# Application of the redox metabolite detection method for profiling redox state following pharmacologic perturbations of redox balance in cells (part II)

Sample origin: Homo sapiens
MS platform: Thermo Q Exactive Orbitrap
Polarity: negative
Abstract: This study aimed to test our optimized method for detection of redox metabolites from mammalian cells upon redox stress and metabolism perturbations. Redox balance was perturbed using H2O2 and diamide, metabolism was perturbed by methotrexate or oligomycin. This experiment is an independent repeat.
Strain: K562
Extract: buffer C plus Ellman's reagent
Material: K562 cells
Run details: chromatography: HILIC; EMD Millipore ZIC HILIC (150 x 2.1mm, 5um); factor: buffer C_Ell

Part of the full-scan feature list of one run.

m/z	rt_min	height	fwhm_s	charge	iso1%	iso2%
222.915	18.26	2.0e5	238	-	-	-
194.953	18.30	1.2e5	201	-	-	-
143.108	18.34	4.6e5	13	-	-	-
160.910	18.34	5.9e4	26	-	-	-
156.909	18.37	1.7e5	26	-	-	-
158.909	18.45	6.1e4	24	-	-	-
246.930	18.50	6.7e4	57	-	-	-
122.968	18.55	8.6e5	13	-	-	-
91.022	18.55	7.3e5	7	-	-	-
94.993	18.55	4.8e5	15	-	-	-
394.852	18.55	7.6e4	14	-	-	-
328.880	18.57	1.4e5	13	-	-	-
344.878	18.59	1.2e5	9	-	-	-
370.873	18.59	9.6e4	9	-	-	-
436.845	18.59	9.3e4	9	-	-	-
264.908	18.59	8.0e4	64	-	-	-
434.844	18.59	7.9e4	10	-	-	-
304.901	18.59	6.4e4	12	-	-	-
500.816	18.59	6.0e4	8	-	-	-
458.827	18.59	6.0e4	9	-	-	-
478.858	18.61	1.1e5	8	-	-	-
291.895	18.61	1.0e5	9	-	-	-
417.856	18.61	6.4e4	8	-	-	-
94.981	18.63	7.6e5	9	-	-	-
396.862	18.63	1.0e5	4	-	-	-
364.874	18.63	1.0e5	7	-	-	-
386.881	18.63	9.0e4	7	-	-	-
629.787	18.63	6.0e4	6	-	-	-
609.791	18.63	5.8e4	4	-	-	-
450.842	18.63	5.7e4	8	-	-	-
91.022	18.66	8.5e5	39	-	-	-
143.108	18.66	5.3e5	45	-	-	-
128.035	18.66	4.9e5	37	-	-	-
138.020	18.66	1.4e5	15	-	-	-
397.860	18.66	8.9e4	10	-	-	-
439.863	18.66	8.8e4	8	-	-	-
311.892	18.66	7.6e4	10	-	-	-
664.783	18.66	5.7e4	7	-	-	-
89.024	18.70	2.6e5	37	-	-	-
226.018	18.70	5.6e4	7	-	-	-
94.981	18.74	8.5e5	34	-	-	-
80.965	18.74	2.2e5	148	-	-	-
264.908	18.77	1.1e5	5	-	-	-
370.874	18.77	8.1e4	6	-	-	-
376.866	18.77	7.8e4	6	-	-	-
266.929	18.81	2.1e5	11	-	-	-
372.894	18.81	1.7e5	13	-	-	-
389.877	18.81	1.2e5	6	-	-	-
654.787	18.81	1.0e5	4	-	-	-
434.843	18.81	9.5e4	9	-	-	-
352.863	18.81	8.9e4	6	-	-	-
394.852	18.81	7.7e4	6	-	-	-
950.692	18.84	2.8e5	15	-	-	-
227.201	18.84	1.9e5	8	-	-	-
438.866	18.84	1.2e5	11	-	-	-
344.878	18.84	1.2e5	9	-	-	-
295.405	18.88	3.8e5	16	-	-	-
633.297	18.88	3.1e5	16	-	-	-
190.955	18.88	2.9e5	21	-	-	-
313.918	18.88	2.9e5	21	-	-	-
416.900	18.88	2.5e5	19	-	-	-
270.929	18.88	1.7e5	13	-	-	-
101.061	18.88	1.6e5	105	-	-	-
93.035	18.88	1.4e5	9	-	-	-
402.885	18.88	1.4e5	6	-	-	-
222.915	18.88	1.2e5	35	-	-	-
468.856	18.88	1.1e5	9	-	-	-
270.942	18.90	4.3e5	22	-	-	-
697.108	18.90	6.2e4	19	-	-	-
80.012	18.91	9.1e5	30	-	-	-
484.851	18.91	8.0e5	19	-	-	-
844.727	18.91	7.7e5	15	-	-	-
908.711	18.91	5.8e5	21	-	-	-
188.948	18.91	5.1e5	15	-	-	-
82.975	18.91	3.8e5	13	-	-	-
758.758	18.91	3.8e5	19	-	-	-
400.841	18.91	2.9e5	19	-	-	-
256.927	18.91	2.7e5	17	-	-	-
376.907	18.91	2.1e5	20	-	-	-
560.317	18.91	1.9e5	15	-	-	-
237.932	18.91	1.5e5	22	-	-	-
306.922	18.91	1.5e5	32	-	-	-
692.785	18.91	1.5e5	9	-	-	-
103.412	18.91	1.2e5	13	-	-	-
368.384	18.93	7.6e5	18	2	69	-
683.443	18.93	2.3e5	20	-	-	-
613.301	18.93	2.2e5	18	-	-	-
683.778	18.93	8.8e4	11	-	-	-
246.942	18.95	9.3e5	16	-	-	-
877.713	18.95	7.4e5	15	-	-	-
791.744	18.95	5.9e5	28	-	-	-
864.723	18.95	5.2e5	17	-	-	-
453.850	18.95	5.0e5	16	-	-	-
526.828	18.95	5.0e5	13	-	-	-
983.676	18.95	4.5e5	11	-	-	-
480.853	18.95	3.9e5	14	-	-	-
310.935	18.95	3.4e5	21	-	-	-
666.282	18.95	3.1e5	14	-	-	-
224.916	18.95	1.7e5	11	-	-	-
262.907	18.95	1.4e5	11	-	-	-
389.878	18.95	1.3e5	6	-	-	-
386.881	18.95	1.3e5	13	-	-	-
686.280	18.97	2.3e5	19	2	85	-
696.774	18.97	1.5e5	22	-	-	-
652.791	18.99	7.0e5	17	1	5	16
188.930	18.99	6.2e5	21	-	-	-
970.688	18.99	5.3e5	19	-	-	-
124.972	18.99	4.9e5	28	-	-	-
228.920	18.99	4.3e5	13	-	-	-
202.953	18.99	3.0e5	26	-	-	-
294.886	18.99	2.7e5	15	-	-	-
228.948	18.99	2.2e5	13	-	-	-
314.919	18.99	1.8e5	13	-	-	-
400.847	18.99	1.5e5	19	-	-	-
296.919	18.99	1.4e5	13	-	-	-
633.798	18.99	1.4e5	21	-	-	-
311.169	18.99	1.2e5	9	-	-	-
661.451	18.99	9.8e4	9	-	-	-
666.783	19.00	1.7e5	17	-	-	-
401.370	19.02	9.4e5	16	1	8	-
123.971	19.02	6.0e5	28	-	-	-
897.708	19.02	5.2e5	21	-	-	-
204.971	19.02	4.7e5	23	-	-	-
171.960	19.02	3.9e5	19	-	-	-
294.921	19.02	2.8e5	21	-	-	-
580.313	19.02	2.8e5	13	-	-	-
335.398	19.02	1.9e5	18	-	-	-
362.891	19.02	1.6e5	17	-	-	-
168.962	19.02	1.5e5	15	-	-	-
294.917	19.02	1.5e5	15	-	-	-
264.908	19.02	1.3e5	4	-	-	-
311.891	19.02	1.2e5	9	-	-	-
527.329	19.02	1.1e5	6	-	-	-
370.873	19.02	9.9e4	6	-	-	-
454.352	19.02	9.3e4	11	-	-	-
588.838	19.02	9.2e4	6	-	-	-
228.944	19.06	4.5e5	4	-	-	-
277.925	19.06	3.8e5	21	-	-	-
482.871	19.06	1.8e5	14	-	-	-
100.002	19.06	1.7e5	11	-	-	-
334.875	19.06	1.6e5	9	-	-	-
100.989	19.06	1.5e5	11	-	-	-
294.882	19.06	1.1e5	13	-	-	-
400.833	19.06	1.0e5	9	-	-	-
478.858	19.06	9.7e4	14	-	-	-
344.878	19.06	9.0e4	6	-	-	-
364.874	19.06	7.9e4	9	-	-	-
328.880	19.09	1.5e5	5	-	-	-
264.161	19.09	1.4e5	5	-	-	-
343.897	19.09	1.3e5	21	-	-	-
246.898	19.09	9.4e4	6	-	-	-
449.861	19.09	8.5e4	6	-	-	-
403.877	19.09	8.4e4	6	-	-	-
286.891	19.09	7.8e4	9	-	-	-
239.060	19.09	7.6e4	4	-	-	-
332.901	19.09	6.7e4	6	-	-	-
983.677	19.13	1.8e5	17	-	-	-
281.249	19.13	9.6e4	9	-	-	-
291.895	19.13	7.5e4	9	-	-	-
315.401	19.13	5.9e4	9	-	-	-
228.944	19.16	2.3e5	6	-	-	-
371.066	19.16	8.2e4	6	-	-	-
792.246	19.16	7.8e4	15	-	-	-
860.053	19.20	1.7e5	13	-	-	-
895.374	19.20	1.5e5	15	-	-	-
397.861	19.20	6.7e4	6	-	-	-
789.410	19.23	1.1e5	13	-	-	-
99.009	19.23	1.0e5	9	-	-	-
439.863	19.23	8.5e4	6	-	-	-
802.741	19.27	1.6e5	11	-	-	-
129.092	19.27	1.4e5	17	-	-	-
873.382	19.27	1.3e5	11	-	-	-
732.095	19.27	8.4e4	15	-	-	-
838.062	19.31	1.3e5	9	-	-	-
134.986	19.31	9.8e4	20	-	-	-
754.087	19.31	7.8e4	13	-	-	-
845.229	19.31	7.0e4	11	-	-	-
205.160	19.31	5.7e4	22	-	-	-
683.272	19.33	5.7e4	29	-	-	-
364.874	19.34	6.5e4	7	-	-	-
156.943	19.38	1.8e5	22	-	-	-
693.766	19.38	1.2e5	7	-	-	-
673.770	19.38	1.2e5	8	1	19	-
640.782	19.38	1.2e5	7	1	33	-
567.803	19.38	1.0e5	6	-	-	-
587.799	19.38	9.3e4	8	1	25	-
158.127	19.38	6.0e4	17	-	-	-
135.971	19.38	6.0e4	24	-	-	-
620.786	19.40	1.2e5	7	-	-	-
91.022	19.42	8.2e5	13	-	-	-
143.108	19.42	5.1e5	39	-	-	-
408.856	19.42	2.9e5	8	1	13	-
628.773	19.42	2.7e5	7	-	-	-
522.807	19.42	2.3e5	8	-	-	-
355.873	19.42	2.0e5	7	1	15	-
562.801	19.42	1.7e5	7	-	-	-
375.870	19.42	1.7e5	8	-	-	-
648.769	19.42	9.4e4	4	-	-	-
681.757	19.42	6.5e4	4	-	-	-
595.786	19.42	5.7e4	6	1	49	-
